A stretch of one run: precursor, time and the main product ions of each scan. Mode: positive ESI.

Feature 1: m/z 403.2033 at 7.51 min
1. 341.0760;999
2. 327.0549;997
3. 367.0716;969
4. 270.9947;679
5. 347.0491;308
6. 328.0854;256
7. 285.0079;255
8. 385.1395;203
9. 368.0850;189
10. 342.0840;185
11. 311.0690;183
12. 359.0868;170
13. 283.1147;125
14. 329.0638;114
15. 323.0603;111
16. 271.9493;100
17. 227.0098;99
18. 303.0811;96

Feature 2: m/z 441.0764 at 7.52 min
1. 423.2289;999
2. 421.1883;962
3. 422.2069;428
4. 405.2010;419
5. 403.2138;381
6. 267.1265;318
7. 424.2856;314
8. 351.1418;241
9. 406.2414;191
10. 285.1282;189
11. 281.1349;184
12. 409.1146;158
13. 395.2057;126
14. 327.1064;121
15. 404.1783;115
16. 387.1751;115
17. 363.1968;108
18. 379.2414;107

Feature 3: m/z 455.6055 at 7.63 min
1. 437.1914;999
2. 439.1750;503
3. 438.1927;390
4. 243.1400;313
5. 421.1696;296
6. 419.1492;270
7. 436.1695;245
8. 411.1612;199
9. 385.0789;184
10. 420.2434;159
11. 219.0575;136
12. 367.1012;131
13. 403.1907;121
14. 357.1526;104
15. 409.2619;103
16. 289.0929;96
17. 245.1582;96
18. 393.2549;96

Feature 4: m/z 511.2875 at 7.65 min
1. 261.0605;999
2. 431.1368;988
3. 492.1331;898
4. 331.0438;681
5. 493.1276;680
6. 494.1606;520
7. 491.0721;495
8. 455.0276;399
9. 495.1851;398
10. 273.0298;389
11. 432.1811;368
12. 449.1508;320
13. 301.1473;309
14. 259.0042;309
15. 343.1300;308
16. 467.1120;267
17. 332.0754;263
18. 474.1729;237

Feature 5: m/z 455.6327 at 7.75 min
1. 437.2026;999
2. 439.1846;984
3. 438.2109;470
4. 421.2211;431
5. 436.2297;340
6. 403.2082;250
7. 419.1616;201
8. 411.2104;192
9. 315.1083;185
10. 243.1005;168
11. 173.0441;142
12. 297.1136;137
13. 393.1722;116
14. 295.1330;116
15. 281.1641;113
16. 427.2274;96
17. 321.1010;96
18. 420.2350;96

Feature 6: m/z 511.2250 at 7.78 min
1. 492.1882;999
2. 493.1761;642
3. 494.1548;531
4. 491.1232;427
5. 495.2307;313
6. 455.0307;269
7. 474.2092;253
8. 449.1044;248
9. 467.1535;218
10. 476.1762;211
11. 259.0289;209
12. 221.0121;200
13. 473.2349;133
14. 469.1898;123
15. 477.1895;122
16. 291.0621;113
17. 466.2200;112
18. 229.1094;108

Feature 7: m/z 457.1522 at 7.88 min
1. 439.2276;999
2. 437.1965;564
3. 438.2296;419
4. 421.2180;301
5. 440.2337;235
6. 422.2538;203
7. 419.1776;128
8. 420.2368;100
9. 277.0161;73
10. 411.2031;71
11. 309.1581;62
12. 321.1120;61
13. 297.0626;55
14. 249.0988;55
15. 291.1066;55
16. 403.2671;55
17. 393.3045;54
18. 385.1174;54

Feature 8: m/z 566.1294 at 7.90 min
1. 357.2092;999
2. 548.2306;695
3. 549.2611;329
4. 400.1358;284
5. 358.2031;252
6. 546.1948;199
7. 401.2346;87
8. 530.2255;85
9. 547.1542;69
10. 355.1570;68
11. 531.0569;59
12. 191.0262;57
13. 550.2921;48
14. 326.9679;47

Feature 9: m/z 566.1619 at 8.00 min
1. 548.2272;999
2. 549.1650;429
3. 546.2196;244
4. 530.1974;222
5. 547.1860;134
6. 512.2554;129
7. 440.1806;108
8. 355.2096;93
9. 531.1838;70
10. 513.2429;66
11. 357.2137;63
12. 441.2518;59
13. 528.2231;54
14. 356.1956;50

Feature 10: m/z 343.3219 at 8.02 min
1. 240.2030;999
2. 325.1450;199
3. 285.1222;163
4. 241.2324;138
5. 324.0683;136
6. 270.9753;96
7. 315.0918;79
8. 218.0843;77
9. 235.1780;71
10. 304.8503;71
11. 221.0877;63
12. 307.1186;61
13. 301.3032;60
14. 286.1275;54
15. 261.0220;53
16. 203.2038;53
17. 326.9282;53
18. 130.0218;53

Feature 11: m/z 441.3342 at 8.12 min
1. 423.2282;999
2. 405.1736;561
3. 265.1412;541
4. 387.2495;316
5. 422.2036;295
6. 283.1410;284
7. 335.1655;279
8. 424.1702;249
9. 243.1104;240
10. 247.0522;199
11. 299.1237;152
12. 353.1722;134
13. 406.1562;130
14. 377.1960;128
15. 333.1721;116
16. 325.2071;111
17. 371.2455;110
18. 284.1320;110

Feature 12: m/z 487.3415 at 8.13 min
1. 469.0968;999
2. 470.0863;201
3. 451.1117;132
4. 427.0767;129
5. 471.2515;79
6. 468.2581;49
7. 452.1807;43
8. 409.1291;40

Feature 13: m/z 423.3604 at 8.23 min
1. 351.1393;999
2. 405.2370;962
3. 295.0681;569
4. 369.1180;524
5. 403.1785;371
6. 223.0723;303
7. 387.0774;280
8. 406.1918;196
9. 404.1744;176
10. 347.0169;174
11. 299.0740;169
12. 253.1162;162
13. 307.0975;162
14. 363.1335;159
15. 403.9547;159
16. 343.7787;158
17. 303.1772;155
18. 375.1890;154

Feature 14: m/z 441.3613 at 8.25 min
1. 423.2285;999
2. 405.2229;399
3. 422.2387;265
4. 424.2198;200
5. 387.1732;127
6. 335.1665;112
7. 406.2416;105
8. 299.1281;88
9. 283.0429;86
10. 243.0159;85
11. 317.1514;73
12. 425.1210;65
13. 353.1262;63
14. 339.1362;56
15. 173.0878;48
16. 377.1775;45
17. 369.1595;45
18. 381.1822;45

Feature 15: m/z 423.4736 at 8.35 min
1. 405.1786;999
2. 407.2821;692
3. 406.2633;220
4. 337.1459;180
5. 243.0062;179
6. 335.1492;147
7. 245.0898;143
8. 291.1677;141
9. 267.1342;139
10. 280.0723;136
11. 281.1589;132
12. 353.1027;118
13. 319.2336;118
14. 377.2488;114
15. 244.1063;113
16. 207.1623;109
17. 226.9996;106
18. 215.1163;101

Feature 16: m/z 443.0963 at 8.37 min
1. 425.2332;999
2. 245.1371;397
3. 285.1252;372
4. 423.2773;357
5. 426.1900;325
6. 407.2191;172
7. 267.1143;144
8. 263.1267;133
9. 405.1979;115
10. 424.2445;106
11. 303.1186;100
12. 246.1180;72
13. 268.1439;66
14. 283.1430;51
15. 181.1302;49
16. 163.1193;45
17. 286.0964;44
18. 371.1431;43

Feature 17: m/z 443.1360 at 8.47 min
1. 425.2129;999
2. 423.2227;946
3. 407.2488;538
4. 424.2002;414
5. 405.2005;378
6. 389.2510;238
7. 221.1404;215
8. 426.2578;206
9. 285.1100;116
10. 299.2318;99
11. 353.0977;98
12. 267.1479;97
13. 209.0594;97
14. 387.2235;94
15. 337.0976;82
16. 259.0688;82
17. 408.2129;77
18. 301.1823;72

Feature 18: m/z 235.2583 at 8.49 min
1. 159.1029;999
2. 189.0951;821
3. 191.1145;768
4. 175.0899;610
5. 203.0763;556
6. 185.0916;508
7. 176.1065;443
8. 157.1327;438
9. 147.1295;339
10. 131.0923;286
11. 207.0752;261
12. 193.0962;233
13. 161.1086;184
14. 217.0788;159
15. 179.0880;141
16. 151.1017;138
17. 133.1773;125
18. 119.0957;118

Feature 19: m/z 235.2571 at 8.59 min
1. 159.0969;999
2. 175.0720;637
3. 189.1113;566
4. 191.1130;527
5. 203.0750;492
6. 185.0269;350
7. 147.0829;329
8. 176.1242;319
9. 157.0809;308
10. 131.0962;288
11. 193.0677;257
12. 207.0779;253
13. 179.0528;174
14. 165.0710;172
15. 217.0238;161
16. 119.0546;134
17. 133.1349;131
18. 151.0161;130

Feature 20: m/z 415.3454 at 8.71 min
1. 119.0843;999
2. 295.0575;317
3. 397.0773;206
4. 277.0372;143
5. 133.0786;132
6. 120.0593;81
7. 246.9963;78
8. 279.0727;67
9. 145.0095;45

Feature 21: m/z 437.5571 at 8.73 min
1. 303.0482;999
2. 421.2799;592
3. 419.1455;568
4. 304.0487;245
5. 403.2589;201
6. 243.1666;184
7. 420.1501;144
8. 393.2390;130
9. 385.0944;122
10. 314.9160;111
11. 404.2046;100
12. 377.1104;96
13. 375.2322;90
14. 188.9621;84
15. 168.9663;78
16. 160.9740;77
17. 240.2412;76
18. 143.0697;71

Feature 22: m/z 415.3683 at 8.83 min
1. 119.0957;999
2. 295.0548;182
3. 133.0188;180
4. 397.1640;137
5. 120.1336;110
6. 277.0648;94
7. 294.7984;86
8. 396.1396;70
9. 259.0109;69
10. 246.9851;69
11. 379.1147;48
12. 218.1044;44
13. 398.0614;44

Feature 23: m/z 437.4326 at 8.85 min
1. 421.2551;999
2. 418.1920;998
3. 419.0968;732
4. 283.0512;470
5. 393.1755;451
6. 420.1864;397
7. 403.1358;359
8. 295.0508;301
9. 285.1094;251
10. 391.1294;246
11. 419.3270;220
12. 241.0500;210
13. 280.0961;187
14. 390.2390;187
15. 187.0435;177
16. 282.1176;174
17. 303.0497;171
18. 284.1333;170

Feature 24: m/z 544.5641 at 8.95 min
1. 526.1982;999
2. 527.1843;461
3. 528.1840;432
4. 525.2492;323
5. 508.2059;145
6. 509.1771;127
7. 500.2990;123
8. 323.0578;121
9. 510.2444;112
10. 482.3011;98
11. 481.1047;90
12. 499.1924;86
13. 501.2632;84
14. 325.0440;77
15. 335.1674;77
16. 420.2269;73
17. 516.2500;64
18. 526.7354;64

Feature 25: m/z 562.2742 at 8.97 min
1. 544.1815;999
2. 545.1418;572
3. 543.1854;414
4. 519.2273;226
5. 526.1442;197
6. 546.1855;192
7. 509.1898;176
8. 527.1412;171
9. 484.2320;134
10. 510.2900;104
11. 309.1679;71
12. 491.2090;70
13. 503.1096;68
14. 544.7853;68
15. 528.1797;66
16. 508.2341;65
17. 530.2191;62
18. 316.0753;61

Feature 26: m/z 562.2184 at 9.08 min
1. 542.1835;999
2. 544.1889;851
3. 527.1532;811
4. 543.1817;540
5. 545.1776;470
6. 528.1514;296
7. 526.1936;236
8. 436.1844;230
9. 519.2577;214
10. 524.2007;192
11. 546.2450;186
12. 341.0073;185
13. 509.2473;100
14. 530.1698;87
15. 484.2331;87
16. 500.0949;84
17. 491.1079;82
18. 525.1510;76

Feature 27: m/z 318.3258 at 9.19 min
1. 300.2348;999
2. 282.2426;510
3. 301.2657;215
4. 299.0843;215
5. 283.2245;120
6. 289.0770;107
7. 265.2327;92
8. 179.0695;79
9. 120.0630;78
10. 272.3151;69
11. 252.1129;68
12. 167.9281;65
13. 315.2414;60
14. 161.1141;58
15. 239.2015;57
16. 299.2702;56
17. 241.0845;52
18. 203.9905;51

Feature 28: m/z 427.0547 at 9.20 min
1. 409.2374;999
2. 391.2336;213
3. 407.2330;192
4. 410.2030;182
5. 269.1183;112
6. 245.1201;111
7. 263.1025;88
8. 408.2458;56
9. 392.2998;51
10. 211.0603;51
11. 287.1660;50
12. 193.1043;47
13. 339.1361;46
14. 283.1512;45
15. 175.1201;41

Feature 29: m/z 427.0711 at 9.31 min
1. 407.2342;999
2. 409.2526;476
3. 408.2113;326
4. 269.1782;257
5. 389.2408;222
6. 337.1877;124
7. 391.2365;96
8. 211.0979;95
9. 410.3346;92
10. 283.1405;84
11. 285.0735;84
12. 229.1356;81
13. 390.1681;74
14. 396.3476;67
15. 270.1432;65
16. 241.0918;63
17. 245.1179;56
18. 267.0977;53

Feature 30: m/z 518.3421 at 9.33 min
1. 500.2492;999
2. 499.1632;961
3. 501.2413;285
4. 184.0361;185
5. 455.2465;105
6. 471.2803;74
7. 502.1816;55
8. 331.2036;50

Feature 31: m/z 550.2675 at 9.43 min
1. 532.2469;999
2. 533.2335;341
3. 514.2202;176
4. 383.1918;135
5. 531.1871;110
6. 339.2071;83
7. 530.2543;66
8. 478.2726;62
9. 281.2241;59
10. 227.0852;57
11. 515.2449;56
12. 299.2009;52
13. 460.2764;46
14. 516.1593;46
15. 305.2261;41
16. 365.1640;40

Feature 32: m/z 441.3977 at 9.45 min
1. 423.2150;999
2. 424.2646;467
3. 422.2287;370
4. 395.1868;178
5. 405.2081;166
6. 301.0727;149
7. 229.0611;146
8. 406.2313;142
9. 283.1696;118
10. 407.2259;111
11. 425.2524;107
12. 257.0518;99
13. 251.0939;90
14. 285.0511;69
15. 325.1676;68
16. 387.1184;68
17. 173.0462;67
18. 245.1471;64

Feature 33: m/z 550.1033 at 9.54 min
1. 532.1969;999
2. 530.2051;858
3. 531.1804;504
4. 533.2349;307
5. 514.2819;195
6. 512.2399;151
7. 515.3052;126
8. 339.2011;101
9. 383.1907;94
10. 168.0640;86
11. 504.2000;76
12. 516.2151;75
13. 513.2792;72
14. 341.1725;64
15. 505.2747;55
16. 297.0276;55
17. 440.2284;55
18. 424.2269;54

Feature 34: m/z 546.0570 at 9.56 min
1. 528.1906;999
2. 526.2142;767
3. 529.2078;448
4. 527.1921;371
5. 511.1779;226
6. 290.0101;201
7. 510.1823;164
8. 498.1824;132
9. 339.1592;129
10. 295.1562;105
11. 321.1586;102
12. 420.1228;99
13. 484.2156;96
14. 499.0964;87
15. 229.1752;82
16. 530.2258;79
17. 508.2155;78
18. 486.2099;73

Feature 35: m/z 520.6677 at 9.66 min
1. 184.0265;999
2. 502.2562;738
3. 504.2477;389
4. 503.2138;221
5. 486.1996;78
6. 503.4302;60

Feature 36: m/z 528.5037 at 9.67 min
1. 510.2582;999
2. 492.2725;545
3. 511.2791;195
4. 493.2852;189
5. 283.2203;62
6. 512.3656;45
7. 267.0216;44
8. 168.1184;40

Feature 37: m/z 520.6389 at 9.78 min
1. 502.2728;999
2. 184.0539;423
3. 504.2348;288
4. 503.2328;251
5. 501.1701;146
6. 486.2110;80
7. 460.3271;43
8. 295.1427;42

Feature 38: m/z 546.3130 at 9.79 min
1. 511.1815;999
2. 529.2058;825
3. 528.2462;539
4. 512.1873;388
5. 290.1547;369
6. 510.2431;288
7. 530.1349;250
8. 483.2601;212
9. 527.2262;186
10. 499.1700;149
11. 295.1878;145
12. 485.1650;140
13. 493.1960;137
14. 526.1605;129
15. 293.1930;124
16. 321.1871;120
17. 405.2077;114
18. 484.2327;108

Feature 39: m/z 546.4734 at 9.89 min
1. 528.1951;999
2. 530.2036;636
3. 527.2161;554
4. 529.1976;418
5. 511.1730;376
6. 422.1702;290
7. 513.1973;253
8. 504.2153;239
9. 512.1965;229
10. 485.2189;224
11. 526.1998;193
12. 510.2077;141
13. 531.1141;133
14. 509.1851;120
15. 490.2232;118
16. 404.2287;115
17. 290.1322;114
18. 467.2567;114

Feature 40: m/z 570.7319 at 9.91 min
1. 552.3225;999
2. 555.2936;930
3. 553.2517;919
4. 415.1956;579
5. 534.2332;473
6. 554.2751;458
7. 551.2838;269
8. 314.1829;251
9. 319.1967;249
10. 508.1970;213
11. 526.2170;202
12. 536.1644;190
13. 524.2742;184
14. 535.1852;182
15. 327.1520;158
16. 334.1406;138
17. 177.0598;136
18. 273.1323;122

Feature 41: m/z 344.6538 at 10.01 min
1. 300.3231;999
2. 120.0967;929
3. 102.1182;490
4. 301.2940;138
5. 268.3277;50

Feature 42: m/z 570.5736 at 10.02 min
1. 552.2131;999
2. 551.2362;819
3. 402.1789;711
4. 553.1750;645
5. 510.2053;542
6. 554.1646;530
7. 533.2096;364
8. 526.2689;320
9. 323.2333;288
10. 536.3986;286
11. 370.1967;270
12. 511.3095;267
13. 488.2061;248
14. 462.1491;230
15. 316.0969;212
16. 358.2744;211
17. 534.1779;191
18. 525.2538;178

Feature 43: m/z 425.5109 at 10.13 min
1. 267.1077;999
2. 244.1035;729
3. 285.1724;727
4. 245.0677;547
5. 209.1027;502
6. 243.1276;402
7. 406.2405;375
8. 407.2350;353
9. 268.1035;241
10. 227.1090;188
11. 187.0485;158
12. 408.2463;126
13. 249.1586;123
14. 286.1503;110
15. 257.1018;108
16. 197.0288;92
17. 210.1390;87
18. 223.0934;66

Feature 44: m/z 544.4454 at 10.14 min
1. 526.1638;999
2. 527.1727;288
3. 462.1635;167
4. 508.1420;125
5. 529.1276;109
6. 514.1135;91
7. 528.2491;88
8. 496.2234;84
9. 463.1240;75
10. 255.1278;61
11. 295.2234;54
12. 480.1586;53
13. 509.2305;52
14. 411.2038;46
15. 230.0054;46
16. 516.2391;44
17. 498.2646;44
18. 511.1454;43

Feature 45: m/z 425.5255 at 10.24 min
1. 267.1337;999
2. 244.0594;690
3. 245.1250;543
4. 407.2081;537
5. 285.1246;407
6. 209.0797;319
7. 408.1473;297
8. 243.1065;276
9. 406.1815;249
10. 227.1131;207
11. 286.1531;173
12. 187.0996;137
13. 268.1442;136
14. 409.2134;109
15. 368.3365;100
16. 210.1307;94
17. 123.0390;84
18. 265.1796;79

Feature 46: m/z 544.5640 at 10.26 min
1. 526.1931;999
2. 528.1979;570
3. 527.1748;348
4. 514.1833;274
5. 508.1930;218
6. 518.2673;167
7. 515.1749;149
8. 509.1610;148
9. 510.2898;126
10. 482.2680;125
11. 525.2059;115
12. 483.1964;110
13. 255.1006;102
14. 411.1588;100
15. 365.3027;94
16. 500.1964;93
17. 393.2674;93
18. 269.1686;90

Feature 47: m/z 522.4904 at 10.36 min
1. 504.2652;999
2. 184.0182;976
3. 505.2323;134
4. 185.0133;69
5. 506.1171;52
6. 505.4739;41

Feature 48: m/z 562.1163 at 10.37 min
1. 545.1459;999
2. 544.1996;789
3. 509.1790;661
4. 526.2160;586
5. 527.1943;454
6. 510.2072;275
7. 546.1315;237
8. 528.2024;126
9. 542.2654;114
10. 497.2417;114
11. 514.2147;109
12. 403.1780;74
13. 347.1772;71
14. 481.2120;71
15. 491.1819;65
16. 363.2957;56
17. 499.2517;54
18. 508.2422;54

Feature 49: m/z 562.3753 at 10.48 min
1. 545.1332;999
2. 544.1635;741
3. 509.1963;433
4. 526.2026;397
5. 527.1811;323
6. 546.1588;262
7. 510.1832;165
8. 543.2236;147
9. 514.2556;59
10. 481.2404;52
11. 454.0974;51
12. 508.3530;49
13. 531.1908;47
14. 544.4387;44
15. 497.2328;44
16. 347.3005;43
17. 528.2465;41
18. 403.1852;40

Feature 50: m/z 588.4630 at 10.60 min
1. 478.2181;999
2. 570.2213;472
3. 479.1721;255
4. 571.1959;150
5. 438.1772;134
6. 420.1887;111
7. 569.2810;66
8. 460.2185;56
9. 461.1920;56
10. 568.3575;51
11. 421.2268;51

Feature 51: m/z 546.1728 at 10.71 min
1. 529.1824;999
2. 530.1821;321
3. 511.2192;106
4. 528.3163;80
5. 510.2737;59
6. 483.2538;57

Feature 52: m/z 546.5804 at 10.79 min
1. 529.1765;999
2. 255.1716;387
3. 530.1716;345
4. 510.2312;293
5. 511.1396;280
6. 528.2184;165
7. 493.1557;128
8. 483.1802;100
9. 499.1664;95
10. 256.0972;89
11. 227.0749;82
12. 492.1882;81
13. 512.1426;81
14. 380.0922;78
15. 467.2645;74
16. 465.1452;68
17. 531.3206;66
18. 405.1352;63

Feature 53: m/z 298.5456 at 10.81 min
1. 279.1199;999
2. 280.0747;625
3. 180.0797;217
4. 281.1364;207
5. 183.0217;105
6. 243.1158;99
7. 174.1155;72
8. 125.1405;63
9. 183.2159;51

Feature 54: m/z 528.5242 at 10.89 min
1. 510.2031;999
2. 255.1591;557
3. 511.1836;412
4. 482.2676;242
5. 335.2192;188
6. 422.2281;153
7. 509.2886;140
8. 485.2491;139
9. 256.1632;130
10. 483.2290;117
11. 498.2789;106
12. 254.1577;102
13. 512.1853;97
14. 229.1635;88
15. 500.2095;86
16. 404.1411;82
17. 499.2790;66
18. 508.2862;64

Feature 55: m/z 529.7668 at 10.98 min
1. 512.2491;999
2. 513.2217;290
3. 311.1711;103
4. 510.2431;64
5. 511.2443;54

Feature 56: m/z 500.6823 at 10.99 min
1. 482.3040;999
2. 483.2388;389
3. 485.2614;385
4. 419.2361;259
5. 484.2486;167
6. 421.1148;129
7. 359.0123;116
8. 481.1981;92
9. 420.0744;70
10. 457.3028;65
11. 235.0789;64
12. 331.1727;63
13. 484.5281;63
14. 209.1262;59
15. 467.2723;58
16. 383.1750;58
17. 466.2547;56
18. 227.2206;55

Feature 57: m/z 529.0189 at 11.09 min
1. 510.2361;999
2. 335.1828;981
3. 511.1925;782
4. 512.2196;536
5. 336.2213;323
6. 229.1653;107
7. 462.1490;107
8. 485.1943;94
9. 482.2538;78
10. 255.1839;75
11. 311.1812;73
12. 361.1859;66
13. 444.2325;63
14. 467.2243;62
15. 484.2728;57
16. 498.2295;57
17. 494.2740;52
18. 483.2288;48

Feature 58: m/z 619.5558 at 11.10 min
1. 602.2251;999
2. 584.2560;584
3. 600.1591;538
4. 435.0836;252
5. 601.1105;227
6. 307.1354;220
7. 601.4397;219
8. 491.2104;217
9. 451.1040;210
10. 534.2815;208
11. 575.1034;173
12. 600.4562;163
13. 227.0222;142
14. 391.0091;134
15. 469.3752;128
16. 603.1943;127
17. 575.4459;119
18. 599.3994;117

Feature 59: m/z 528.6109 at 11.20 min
1. 512.2523;999
2. 510.2481;776
3. 511.2133;603
4. 311.2249;180
5. 498.2065;179
6. 494.2086;124
7. 335.1784;114
8. 513.2024;111
9. 229.1973;100
10. 493.2083;83
11. 484.2253;78
12. 499.1724;72
13. 361.1197;59
14. 467.2133;51
15. 444.1974;47
16. 297.1891;44
17. 255.0993;44
18. 485.1767;44

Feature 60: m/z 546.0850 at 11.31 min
1. 526.2158;999
2. 528.2053;735
3. 527.2184;696
4. 529.1832;277
5. 510.2702;239
6. 508.2114;237
7. 509.1992;197
8. 255.1624;171
9. 511.2382;115
10. 481.2408;110
11. 438.1574;97
12. 483.1696;88
13. 499.1556;84
14. 420.1324;83
15. 498.2383;80
16. 500.1566;69
17. 482.2784;59
18. 335.1827;55

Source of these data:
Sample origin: Fungi
MS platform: amaZon X
Study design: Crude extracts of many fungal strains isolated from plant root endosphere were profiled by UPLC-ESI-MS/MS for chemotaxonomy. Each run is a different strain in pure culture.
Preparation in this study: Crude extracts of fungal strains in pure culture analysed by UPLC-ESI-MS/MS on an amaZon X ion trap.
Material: crude extract of pure fungal culture
Method: UPLC-ESI-MS/MS, amaZon X
Setting: root endosphere isolate
Data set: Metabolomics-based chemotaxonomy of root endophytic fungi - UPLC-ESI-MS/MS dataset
